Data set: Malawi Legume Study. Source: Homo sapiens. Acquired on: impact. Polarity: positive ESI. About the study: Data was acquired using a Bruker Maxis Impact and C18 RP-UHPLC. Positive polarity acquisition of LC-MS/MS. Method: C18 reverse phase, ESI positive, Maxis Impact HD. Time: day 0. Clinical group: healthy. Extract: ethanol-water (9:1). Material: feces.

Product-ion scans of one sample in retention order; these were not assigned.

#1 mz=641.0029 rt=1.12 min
125.9930: 5% / 167.8149: 8% / 167.8616: 5% / 247.0452: 7% / 260.9554: 6% / 307.9267: 8% / 313.0497: 5% / 337.9950: 6% / 349.2208: 5% / 358.0056: 4% / 358.0314: 5% / 368.4196: 4% / 413.2502: 5% / 434.8241: 5% / 452.7187: 6% / 455.9861: 7% / 477.0073: 6% / 518.0300: 7% / 539.0247: 6% / 562.0218: 9% / 580.5549: 5% / 582.0331: 17% / 595.9920: 5% / 597.9550: 5% / 602.0195: 28% / 626.1647: 5% / 637.9642: 8% / 641.0010: 100%

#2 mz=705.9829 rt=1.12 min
146.9940: 7% / 204.0859: 7% / 228.9129: 9% / 233.0260: 9% / 354.4284: 8% / 358.9585: 8% / 393.9298: 8% / 419.1986: 9% / 426.8132: 10% / 428.8650: 8% / 436.0010: 8% / 479.3760: 13% / 519.9470: 10% / 522.0198: 9% / 556.8537: 9% / 578.2344: 8% / 582.0126: 17% / 583.0231: 8% / 601.8951: 9% / 602.0240: 21% / 622.0288: 8% / 623.0260: 10% / 640.9996: 8% / 642.1083: 8% / 644.0116: 100% / 645.0288: 30% / 646.0104: 11% / 705.9803: 82%

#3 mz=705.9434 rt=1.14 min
206.9276: 5% / 288.9232: 4% / 304.0781: 4% / 320.8857: 6% / 356.0967: 4% / 360.8284: 5% / 393.9744: 6% / 470.8405: 5% / 478.9874: 6% / 496.2595: 6% / 520.9886: 5% / 557.0888: 4% / 582.0206: 13% / 602.0157: 16% / 604.8541: 4% / 611.1988: 5% / 619.9686: 5% / 622.0221: 6% / 637.9753: 6% / 643.8360: 5% / 644.0156: 100% / 644.5001: 5% / 645.0139: 22% / 646.0095: 5% / 650.5217: 6% / 677.9994: 8% / 684.9922: 5% / 704.4016: 6%

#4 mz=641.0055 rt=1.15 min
214.9900: 6% / 227.9547: 5% / 248.9591: 5% / 250.9764: 6% / 263.9696: 6% / 269.9090: 5% / 330.9429: 5% / 382.9508: 5% / 389.9458: 5% / 391.8086: 5% / 401.3404: 5% / 413.9823: 6% / 435.9587: 5% / 444.0336: 5% / 446.3648: 6% / 529.2072: 5% / 538.0150: 5% / 542.0024: 6% / 562.0161: 9% / 575.9492: 7% / 582.0146: 8% / 597.9627: 7% / 602.0233: 47% / 603.0253: 8% / 604.9998: 8% / 626.5641: 5% / 628.1168: 8% / 641.0018: 100%

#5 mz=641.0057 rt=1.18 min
218.1164: 5% / 247.9898: 4% / 250.9095: 4% / 255.1309: 4% / 307.9493: 5% / 308.9489: 6% / 339.3130: 4% / 341.2414: 5% / 350.7808: 4% / 350.9982: 5% / 384.9688: 4% / 393.9673: 4% / 433.1046: 5% / 437.9765: 4% / 446.7595: 4% / 459.9751: 5% / 519.9819: 5% / 560.8814: 4% / 562.0316: 5% / 573.7466: 4% / 582.0092: 14% / 597.9552: 7% / 601.8850: 4% / 602.0219: 34% / 622.0291: 5% / 630.9727: 6% / 637.9602: 4% / 640.9996: 100%

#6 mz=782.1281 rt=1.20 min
144.0806: 89% / 145.0808: 14% / 159.0530: 5% / 161.1061: 100% / 162.1131: 12% / 163.1147: 12% / 224.0154: 5% / 260.9794: 8% / 315.0828: 7% / 321.0598: 9% / 339.9283: 6% / 380.9957: 5% / 382.9241: 5% / 433.4819: 6% / 473.1370: 6% / 476.0016: 9% / 545.7121: 6% / 561.7010: 7% / 603.5220: 10% / 622.0341: 41% / 623.0268: 8% / 645.0261: 6% / 647.5761: 5% / 659.8578: 7% / 694.1256: 5% / 735.9752: 7% / 738.9541: 6% / 752.0193: 5%

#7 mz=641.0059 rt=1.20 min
187.9394: 9% / 208.9238: 16% / 212.9163: 8% / 229.9124: 10% / 249.0458: 9% / 270.9180: 7% / 271.9882: 10% / 307.9533: 15% / 334.0110: 8% / 371.9709: 11% / 410.9937: 9% / 417.9646: 12% / 455.9891: 10% / 460.3343: 10% / 466.8688: 8% / 478.9740: 13% / 479.9890: 7% / 482.9871: 8% / 510.9521: 8% / 517.9896: 15% / 543.0463: 11% / 582.0143: 25% / 594.8885: 8% / 601.3508: 12% / 602.0209: 93% / 603.0236: 11% / 637.9862: 11% / 641.0043: 100%

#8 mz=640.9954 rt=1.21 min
158.9916: 7% / 164.9580: 8% / 185.9469: 9% / 186.9612: 6% / 246.9156: 11% / 268.9225: 6% / 285.0133: 6% / 307.1322: 10% / 328.0012: 7% / 396.1581: 9% / 399.4599: 7% / 416.0396: 8% / 458.9947: 7% / 467.9065: 6% / 471.1946: 12% / 477.9904: 10% / 518.0014: 11% / 540.0037: 17% / 552.0223: 7% / 582.0227: 10% / 582.0786: 8% / 597.9724: 6% / 602.0280: 78% / 603.0357: 7% / 604.0406: 10% / 622.0231: 9% / 637.9857: 11% / 641.0020: 100%

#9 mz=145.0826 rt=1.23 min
84.9396: 26% / 84.9607: 36% / 87.0463: 48% / 99.0445: 26% / 100.0437: 41% / 117.0551: 38% / 118.0875: 39% / 120.0208: 48% / 122.0202: 28% / 127.0387: 52% / 143.0707: 31% / 145.0800: 100%

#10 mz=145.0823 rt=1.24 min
83.9427: 22% / 84.9600: 94% / 103.0488: 20% / 111.1059: 18% / 116.9972: 33% / 117.0667: 38% / 119.9995: 18% / 122.0158: 36% / 124.0135: 20% / 126.0871: 21% / 128.0470: 24% / 134.0133: 18% / 143.0686: 33% / 145.0837: 100%

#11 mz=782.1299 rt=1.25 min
144.0799: 100% / 145.0828: 7% / 161.1044: 54% / 622.0296: 18% / 623.0273: 5%

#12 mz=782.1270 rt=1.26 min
144.0798: 100% / 145.0837: 6% / 161.1057: 65% / 162.1085: 9% / 622.0289: 22%

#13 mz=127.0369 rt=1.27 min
81.0695: 5% / 84.9628: 72% / 85.9646: 11% / 102.9699: 5% / 109.0170: 7% / 110.1021: 5% / 116.0011: 8% / 118.9651: 4% / 125.0331: 6% / 127.0375: 100%

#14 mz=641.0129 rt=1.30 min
183.9533: 11% / 204.9557: 11% / 245.9364: 23% / 246.9168: 15% / 265.9430: 10% / 289.9978: 10% / 292.9273: 12% / 306.9785: 10% / 308.9962: 11% / 313.9431: 9% / 329.0010: 17% / 454.0175: 12% / 486.2190: 9% / 492.9355: 10% / 501.9951: 15% / 518.0121: 10% / 533.9534: 10% / 538.0101: 9% / 541.9965: 27% / 548.1162: 9% / 562.0219: 14% / 582.0131: 33% / 597.9554: 15% / 602.0235: 100% / 603.0131: 16% / 604.1995: 11% / 622.1068: 11% / 636.9736: 13%

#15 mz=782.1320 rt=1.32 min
144.0793: 100% / 145.0814: 8% / 146.0878: 4% / 161.1054: 73% / 162.1069: 7% / 622.0292: 22%

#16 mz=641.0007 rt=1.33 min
85.0294: 4% / 204.9765: 4% / 236.9823: 4% / 254.9148: 4% / 306.1505: 6% / 328.0031: 5% / 371.9742: 7% / 387.9826: 4% / 393.9670: 6% / 417.7031: 7% / 439.9839: 5% / 453.9355: 5% / 499.9757: 5% / 517.9969: 10% / 522.0101: 8% / 538.0148: 5% / 561.9989: 4% / 564.0167: 5% / 581.9956: 5% / 582.0319: 8% / 602.0198: 45% / 604.0078: 5% / 617.9607: 4% / 622.0261: 6% / 627.1466: 4% / 641.0038: 100%

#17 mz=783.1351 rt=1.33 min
117.0703: 5% / 143.0733: 5% / 144.0803: 100% / 145.0833: 9% / 161.1057: 69% / 162.1088: 12% / 622.0312: 28% / 623.0327: 7% / 644.0319: 4% / 661.9408: 4%

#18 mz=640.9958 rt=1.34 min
126.0357: 5% / 168.9687: 5% / 246.9167: 8% / 247.9297: 5% / 256.9365: 5% / 299.0085: 5% / 311.9445: 5% / 318.7154: 5% / 321.9405: 5% / 332.9329: 5% / 393.9710: 6% / 404.9112: 5% / 452.8659: 5% / 457.7368: 8% / 457.9757: 5% / 517.9971: 5% / 534.2959: 5% / 538.0082: 5% / 561.9985: 6% / 582.0223: 5% / 587.9390: 5% / 602.0271: 47% / 602.2309: 8% / 603.0310: 8% / 622.0153: 7% / 634.5272: 5% / 637.9726: 6% / 640.9990: 100%

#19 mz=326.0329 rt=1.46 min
116.0526: 5% / 121.1003: 6% / 197.1302: 7% / 200.9951: 8% / 216.0183: 8% / 228.0596: 6% / 233.0342: 6% / 234.0301: 5% / 237.0240: 9% / 242.1386: 9% / 249.0341: 14% / 251.9938: 6% / 260.0120: 7% / 261.0260: 9% / 263.9971: 12% / 267.1717: 7% / 272.0591: 8% / 276.0090: 8% / 278.9951: 8% / 285.1253: 5% / 285.2751: 6% / 305.0473: 7% / 307.9770: 6% / 308.0312: 24% / 308.9793: 8% / 310.9396: 7% / 320.8859: 6% / 326.0359: 100%

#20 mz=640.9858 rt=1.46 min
204.9703: 17% / 227.9873: 10% / 236.0429: 12% / 243.0531: 10% / 243.7483: 11% / 252.9269: 8% / 287.9124: 9% / 313.2074: 11% / 331.9478: 12% / 333.9461: 21% / 336.3199: 9% / 338.1012: 10% / 455.3046: 9% / 457.9658: 9% / 514.4629: 12% / 517.9917: 15% / 561.9394: 8% / 562.0111: 10% / 582.0220: 9% / 590.9520: 8% / 592.7455: 9% / 597.9504: 11% / 602.0224: 100% / 603.0261: 18% / 604.0330: 17% / 622.0489: 11% / 633.5189: 8% / 637.9785: 28%

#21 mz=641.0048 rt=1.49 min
230.0649: 13% / 277.0927: 16% / 290.9705: 11% / 298.0013: 11% / 320.2034: 9% / 326.0355: 10% / 334.8992: 11% / 416.9699: 14% / 459.6957: 11% / 487.9140: 12% / 490.9487: 10% / 518.0128: 28% / 533.9766: 15% / 540.0044: 10% / 542.0128: 14% / 560.5182: 13% / 562.0028: 24% / 582.0184: 19% / 587.2629: 15% / 597.9688: 10% / 602.0162: 100% / 602.0732: 10% / 603.0102: 17% / 617.9706: 12% / 622.0155: 18% / 622.0435: 14% / 637.9637: 18% / 641.0016: 77%

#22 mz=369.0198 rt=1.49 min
147.1080: 37% / 167.0780: 27% / 169.1003: 27% / 170.9525: 37% / 176.1520: 30% / 183.9537: 34% / 203.9548: 27% / 228.9240: 31% / 232.9192: 58% / 238.9658: 37% / 243.9379: 34% / 247.9336: 34% / 255.8844: 32% / 284.1192: 39% / 294.9259: 34% / 304.8566: 42% / 323.3180: 42% / 324.9856: 39% / 329.0106: 32% / 329.0589: 44% / 338.6520: 39% / 339.2186: 94% / 341.2288: 45% / 349.0006: 100% / 351.9589: 55% / 357.2243: 48% / 358.0061: 68% / 367.2482: 31%

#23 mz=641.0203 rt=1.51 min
186.0182: 11% / 207.9778: 10% / 266.9076: 8% / 286.0213: 9% / 299.9341: 8% / 312.9264: 9% / 318.9930: 15% / 332.9621: 11% / 351.9399: 8% / 360.0359: 9% / 373.1872: 9% / 396.9713: 8% / 428.4712: 8% / 435.9767: 15% / 437.9344: 9% / 507.9591: 8% / 517.9850: 8% / 520.0028: 8% / 525.3969: 8% / 544.8839: 11% / 582.0202: 32% / 583.0137: 9% / 598.3315: 9% / 601.9547: 17% / 602.0250: 100% / 603.0341: 48% / 625.9111: 8% / 637.9646: 10%

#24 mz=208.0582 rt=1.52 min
162.0539: 100% / 163.0554: 15% / 190.0460: 15% / 208.0556: 14%

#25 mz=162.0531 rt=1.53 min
116.0478: 13% / 117.0498: 7% / 134.0581: 12% / 139.9667: 5% / 140.0272: 7% / 142.9862: 7% / 144.0412: 12% / 151.0275: 6% / 162.0534: 100%

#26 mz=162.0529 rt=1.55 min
105.0357: 3% / 116.0515: 5% / 116.9666: 3% / 131.9724: 9% / 134.0592: 10% / 136.0787: 4% / 137.0645: 6% / 139.9827: 14% / 143.1088: 4% / 144.0429: 12% / 146.9756: 5% / 146.9943: 4% / 147.0318: 5% / 151.0258: 8% / 153.0222: 6% / 160.0310: 4% / 162.0519: 100%

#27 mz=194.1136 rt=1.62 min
101.0203: 5% / 133.0835: 4% / 135.0439: 39% / 152.0662: 6% / 161.0116: 7% / 164.9955: 5% / 165.0533: 7% / 169.9764: 8% / 194.1149: 100%

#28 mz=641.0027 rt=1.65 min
86.0436: 5% / 168.9692: 6% / 207.9818: 5% / 250.9171: 7% / 256.0458: 4% / 271.9852: 5% / 285.9924: 5% / 294.9404: 4% / 299.0103: 4% / 319.9811: 5% / 330.9424: 4% / 336.7043: 4% / 337.0989: 5% / 352.9356: 7% / 414.4944: 4% / 436.0206: 5% / 477.9935: 4% / 540.0126: 6% / 566.8812: 5% / 572.0603: 5% / 582.0027: 7% / 597.9537: 5% / 602.0271: 37% / 609.5406: 4% / 623.0176: 6% / 637.9785: 6% / 639.3453: 7% / 641.0035: 100%

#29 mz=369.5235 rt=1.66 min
85.1024: 49% / 114.9849: 44% / 130.0820: 54% / 147.0783: 48% / 180.1886: 38% / 219.1247: 44% / 236.0205: 49% / 238.0357: 74% / 238.9279: 62% / 246.9160: 41% / 250.9227: 43% / 268.8970: 44% / 271.9287: 39% / 282.9223: 59% / 287.2720: 46% / 311.9410: 84% / 313.9459: 43% / 328.9907: 59% / 338.0013: 41% / 341.1404: 52% / 342.8507: 66% / 344.3054: 39% / 346.1923: 43% / 347.9505: 100% / 349.0093: 41% / 357.9965: 43% / 359.2486: 49% / 360.0316: 52%

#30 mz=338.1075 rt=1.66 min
120.0662: 17% / 125.1397: 27% / 127.0382: 25% / 149.0245: 20% / 156.0733: 27% / 195.9874: 15% / 198.9608: 23% / 204.0965: 20% / 208.0294: 20% / 216.0287: 25% / 217.0374: 16% / 221.8535: 17% / 225.1636: 20% / 232.9170: 19% / 276.0841: 15% / 282.0188: 17% / 286.0962: 17% / 301.1602: 21% / 331.6922: 33% / 333.8591: 14% / 336.2188: 18% / 338.1056: 100%
